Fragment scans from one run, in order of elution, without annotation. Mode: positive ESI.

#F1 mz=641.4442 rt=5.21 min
peak	Mass	abundance
1	81.071	68
2	83.086	35
3	89.060	79
4	93.070	61
5	95.086	100
6	97.102	39
7	105.070	41
8	107.086	94
9	109.101	84
10	119.086	53
11	121.101	65
12	123.081	41
13	123.117	45
14	125.000	53
15	125.096	55
16	133.086	42
17	133.103	42
18	135.082	36
19	137.133	71
20	145.101	41
21	147.119	38
22	149.096	37
23	151.112	37
24	155.143	45
25	167.109	34
26	241.159	41
27	435.327	43
28	623.433	61

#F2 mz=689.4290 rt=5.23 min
peak	Mass	abundance
1	81.071	65
2	83.086	41
3	89.060	55
4	93.070	60
5	95.086	74
6	105.070	36
7	107.086	100
8	109.102	83
9	119.086	42
10	121.101	62
11	123.081	34
12	123.117	36
13	125.000	54
14	125.096	58
15	133.103	44
16	135.081	37
17	137.133	42
18	145.101	36
19	147.117	41
20	149.096	43
21	149.133	35
22	153.091	37
23	155.143	35
24	159.117	36
25	163.112	39
26	257.154	54
27	465.300	56
28	483.312	54

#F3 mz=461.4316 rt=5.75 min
peak	Mass	abundance
1	81.070	1
2	95.086	2
3	109.102	1
4	153.091	1
5	178.144	1
6	268.264	2
7	269.268	1
8	282.279	100
9	283.282	23
10	284.286	2
11	340.322	1
12	416.373	8
13	417.377	3
14	425.343	1

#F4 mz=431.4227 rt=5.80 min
peak	Mass	abundance
1	102.092	1
2	119.086	1
3	120.102	13
4	296.294	9
5	297.298	9
6	298.301	2
7	310.310	100
8	311.313	29
9	312.317	2
10	386.362	18
11	387.366	7

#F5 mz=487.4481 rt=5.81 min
peak	Mass	abundance
1	103.087	1
2	178.144	2
3	294.279	2
4	296.294	1
5	308.294	100
6	309.298	26
7	310.310	29
8	366.336	1
9	412.379	2
10	442.389	10
11	443.393	3
12	444.403	4

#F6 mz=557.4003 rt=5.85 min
peak	Mass	abundance
1	81.071	2
2	85.078	14
3	89.061	1
4	93.071	1
5	95.087	1
6	101.061	1
7	109.103	1
8	111.082	1
9	112.089	2
10	114.104	2
11	119.087	1
12	121.102	1
13	125.098	1
14	131.084	2
15	133.103	1
16	149.099	1
17	183.104	1
18	197.119	1
19	254.252	2
20	271.156	1
21	308.301	1
22	310.316	1
23	329.157	1
24	329.193	17
25	330.197	3
26	424.379	4
27	482.421	2
28	557.402	100

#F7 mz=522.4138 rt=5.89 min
peak	Mass	abundance
1	81.071	1
2	83.087	1
3	85.103	2
4	87.045	1
5	89.060	5
6	93.071	1
7	95.087	1
8	97.102	1
9	107.087	1
10	109.103	1
11	123.118	1
12	133.088	3
13	135.118	1
14	283.179	1
15	381.334	1
16	479.399	1
17	522.413	100

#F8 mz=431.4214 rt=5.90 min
peak	Mass	abundance
1	81.071	1
2	89.061	2
3	95.087	2
4	97.102	1
5	107.087	1
6	119.086	11
7	120.104	12
8	135.082	4
9	254.248	9
10	296.300	3
11	297.303	3
12	310.260	4
13	310.277	5
14	310.310	100
15	311.281	1
16	311.313	27
17	312.320	2
18	386.362	20
19	387.366	6
20	414.357	2

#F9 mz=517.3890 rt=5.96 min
peak	Mass	abundance
1	81.071	1
2	85.077	3
3	89.060	8
4	95.087	2
5	109.102	1
6	111.082	1
7	121.102	1
8	123.118	1
9	125.097	1
10	133.087	4
11	151.096	6
12	282.279	8
13	308.300	4
14	310.311	7
15	347.316	20
16	348.318	6
17	391.347	1
18	392.327	4
19	392.373	100
20	393.376	31
21	394.386	3
22	436.403	3
23	437.409	1

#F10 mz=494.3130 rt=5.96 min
peak	Mass	abundance
1	89.060	4
2	133.086	2
3	239.153	1
4	336.808	1
5	369.233	3
6	369.254	4
7	369.297	100
8	370.301	27
9	371.303	2
10	413.324	17
11	414.327	13
12	415.330	3
13	449.254	3

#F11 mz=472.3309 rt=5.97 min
peak	Mass	abundance
1	83.087	5
2	85.077	6
3	87.045	5
4	87.093	7
5	89.060	25
6	95.087	14
7	97.102	6
8	107.087	8
9	109.102	7
10	119.087	4
11	123.118	9
12	125.097	4
13	133.087	8
14	135.902	4
15	142.939	5
16	151.098	19
17	170.156	15
18	175.149	4
19	185.156	6
20	198.095	4
21	226.219	4
22	241.219	5
23	282.279	100
24	310.312	6
25	337.334	7
26	347.321	17
27	392.371	33
28	393.382	14

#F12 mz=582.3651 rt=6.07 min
peak	Mass	abundance
1	85.101	2
2	87.044	2
3	89.059	9
4	133.086	5
5	177.112	2
6	457.350	100
7	458.353	31
8	459.357	3
9	501.376	19
10	502.379	18
11	503.383	4
12	567.449	1

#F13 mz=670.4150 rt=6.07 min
peak	Mass	abundance
1	89.060	3
2	110.072	2
3	112.087	1
4	133.086	1
5	545.402	100
6	546.406	37
7	547.408	5
8	589.428	11
9	590.432	13
10	591.434	3

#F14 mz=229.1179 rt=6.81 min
peak	Mass	abundance
1	81.046	9
2	95.062	8
3	95.087	6
4	106.042	18
5	107.062	9
6	110.073	15
7	120.057	9
8	122.072	14
9	134.073	9
10	136.089	7
11	137.084	6
12	146.073	9
13	147.068	52
14	147.081	17
15	148.075	8
16	148.089	16
17	149.084	18
18	151.100	7
19	161.082	16
20	163.098	11
21	173.085	8
22	187.098	41
23	188.094	20
24	188.108	100
25	189.114	21
26	190.111	9
27	202.109	10
28	214.112	7

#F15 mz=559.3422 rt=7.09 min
peak	Mass	abundance
1	85.077	3
2	95.050	8
3	117.092	2
4	127.023	3
5	128.924	3
6	149.098	7
7	183.084	4
8	188.979	3
9	204.957	8
10	214.992	2
11	222.965	79
12	223.970	4
13	224.210	1
14	224.964	3
15	254.287	3
16	261.021	3
17	274.309	2
18	279.027	100
19	280.029	18
20	281.028	8
21	335.090	19
22	336.097	2
23	447.347	2

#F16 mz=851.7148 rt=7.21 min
peak	Mass	abundance
1	81.071	12
2	83.087	7
3	87.046	11
4	93.071	3
5	95.087	11
6	97.102	4
7	99.082	4
8	101.061	4
9	107.087	2
10	109.103	7
11	111.081	2
12	115.077	8
13	117.093	19
14	121.103	8
15	123.118	7
16	135.119	7
17	175.135	6
18	227.141	2
19	233.178	2
20	309.285	9
21	447.353	3
22	569.464	3
23	575.512	3
24	576.517	2
25	597.493	8
26	598.492	2
27	773.225	2
28	851.710	100

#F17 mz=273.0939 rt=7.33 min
peak	Mass	abundance
1	83.062	2
2	95.087	2
3	97.066	3
4	98.073	2
5	110.072	6
6	111.081	3
7	112.088	4
8	122.072	2
9	124.088	3
10	136.088	3
11	137.083	2
12	146.999	3
13	148.088	3
14	149.084	2
15	150.105	7
16	161.083	2
17	163.099	3
18	163.944	2
19	165.011	7
20	174.011	6
21	175.100	3
22	201.167	6
23	203.146	2
24	232.074	6
25	232.136	2
26	232.158	2
27	233.079	3
28	273.094	100

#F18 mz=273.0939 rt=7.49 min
peak	Mass	abundance
1	97.077	2
2	109.077	2
3	110.073	8
4	111.081	2
5	111.093	2
6	112.088	3
7	122.073	2
8	124.088	2
9	137.084	2
10	148.088	3
11	149.084	3
12	150.104	10
13	151.099	2
14	163.099	3
15	165.010	3
16	174.010	3
17	175.100	3
18	187.098	2
19	189.116	3
20	190.111	3
21	191.132	2
22	201.166	3
23	203.146	3
24	204.126	2
25	215.107	2
26	229.123	3
27	232.072	2
28	273.094	100

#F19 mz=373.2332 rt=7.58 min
peak	Mass	abundance
1	90.978	66
2	156.976	3
3	159.972	3
4	327.192	7
5	327.227	100
6	328.229	27
7	346.924	4
8	373.235	37

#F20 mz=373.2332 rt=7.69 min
peak	Mass	abundance
1	80.949	4
2	90.977	65
3	127.977	3
4	190.819	3
5	327.227	100
6	328.231	23
7	373.236	30

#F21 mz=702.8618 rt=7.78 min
peak	Mass	abundance
1	80.949	4
2	87.045	2
3	89.061	5
4	90.977	44
5	117.092	1
6	133.087	2
7	158.964	47
8	213.030	2
9	216.926	4
10	226.931	5
11	226.951	100
12	227.959	4
13	228.959	1
14	294.944	8
15	296.871	5
16	306.898	1
17	362.926	15
18	363.935	1
19	430.921	5
20	612.418	1
21	650.932	1
22	685.930	1
23	686.439	5
24	687.051	1
25	687.203	2
26	687.456	2
27	687.704	2
28	690.135	1

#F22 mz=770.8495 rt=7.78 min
peak	Mass	abundance
1	80.949	8
2	81.035	3
3	82.946	2
4	89.061	3
5	90.977	46
6	100.069	2
7	110.887	2
8	117.092	5
9	158.966	53
10	178.188	3
11	213.029	3
12	216.926	9
13	226.951	100
14	227.957	3
15	286.995	9
16	294.942	3
17	296.872	3
18	307.174	2
19	309.282	5
20	331.216	3
21	362.933	26
22	430.920	11
23	524.419	2
24	606.404	3
25	700.484	2
26	725.505	3
27	745.391	3
28	753.505	3

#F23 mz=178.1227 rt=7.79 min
peak	Mass	abundance
1	91.056	13
2	96.897	8
3	96.939	2
4	102.950	2
5	113.965	3
6	114.950	2
7	116.972	23
8	118.968	3
9	119.049	45
10	120.054	5
11	121.067	3
12	132.960	4
13	137.923	14
14	137.964	3
15	138.104	3
16	138.982	6
17	138.994	16
18	139.988	7
19	141.959	4
20	142.969	2
21	147.046	3
22	153.939	2
23	154.939	4
24	155.933	39
25	155.975	26
26	156.977	3
27	173.944	6
28	178.125	100

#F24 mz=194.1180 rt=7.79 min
peak	Mass	abundance
1	83.930	12
2	84.939	7
3	85.946	12
4	101.941	6
5	102.949	15
6	103.958	10
7	113.942	6
8	113.964	43
9	118.943	10
10	119.951	16
11	125.964	34
12	126.972	27
13	131.951	23
14	131.974	23
15	135.044	50
16	140.953	12
17	142.967	7
18	143.975	16
19	144.983	12
20	149.962	50
21	153.961	8
22	154.969	7
23	155.975	21
24	167.972	14
25	172.977	41
26	178.993	11
27	190.988	8
28	194.120	100

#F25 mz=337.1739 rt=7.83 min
peak	Mass	abundance
1	107.062	2
2	124.088	6
3	148.089	7
4	149.071	100
5	150.075	11
6	176.072	2
7	213.114	16
8	214.100	5
9	214.118	5
10	218.870	3
11	232.875	7
12	234.871	2
13	251.929	2
14	254.142	5
15	272.866	13
16	273.870	2
17	274.870	8
18	290.849	2
19	290.878	16
20	291.883	2
21	292.878	3
22	295.171	6
23	296.121	3
24	296.150	76
25	297.159	6
26	308.855	6
27	308.903	2
28	310.850	2

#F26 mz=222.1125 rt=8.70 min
peak	Mass	abundance
1	91.055	8
2	93.071	6
3	109.066	5
4	113.964	31
5	114.949	4
6	119.049	43
7	123.083	5
8	131.976	6
9	132.960	7
10	135.045	5
11	137.966	16
12	141.960	15
13	153.960	5
14	155.975	90
15	156.983	35
16	159.969	30
17	163.041	21
18	163.113	5
19	165.056	8
20	169.051	4
21	174.995	20
22	177.957	61
23	178.123	45
24	179.129	5
25	199.999	4
26	200.972	91
27	205.126	5
28	222.116	100

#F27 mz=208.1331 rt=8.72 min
peak	Mass	abundance
1	84.960	32
2	86.061	6
3	87.045	6
4	93.071	12
5	99.045	7
6	99.082	6
7	105.071	9
8	107.050	15
9	107.087	8
10	109.066	7
11	121.066	16
12	123.082	8
13	133.102	9
14	145.103	7
15	149.060	100
16	149.097	7
17	150.065	7
18	151.041	5
19	151.113	9
20	174.987	7
21	177.057	19
22	184.969	47
23	185.930	17
24	191.072	8
25	191.109	6
26	192.104	17
27	203.938	55
28	208.137	84

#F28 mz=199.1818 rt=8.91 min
peak	Mass	abundance
1	81.071	5
2	88.970	15
3	95.050	11
4	95.087	4
5	100.076	29
6	107.952	11
7	113.965	10
8	114.973	16
9	125.004	14
10	125.963	14
11	128.951	100
12	131.976	11
13	135.945	33
14	140.047	24
15	146.961	75
16	149.986	5
17	153.956	24
18	155.072	5
19	155.975	24
20	158.961	45
21	159.971	11
22	169.051	5
23	176.974	11
24	177.959	23
25	177.982	5
26	181.088	9
27	194.943	27
28	199.181	40

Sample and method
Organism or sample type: Homo sapiens
Acquired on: Q Exactive
Study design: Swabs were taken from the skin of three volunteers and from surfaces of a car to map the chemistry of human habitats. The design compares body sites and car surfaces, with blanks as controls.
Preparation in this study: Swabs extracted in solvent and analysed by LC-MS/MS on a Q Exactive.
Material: skin swab
Study: MS Group 3 through 3
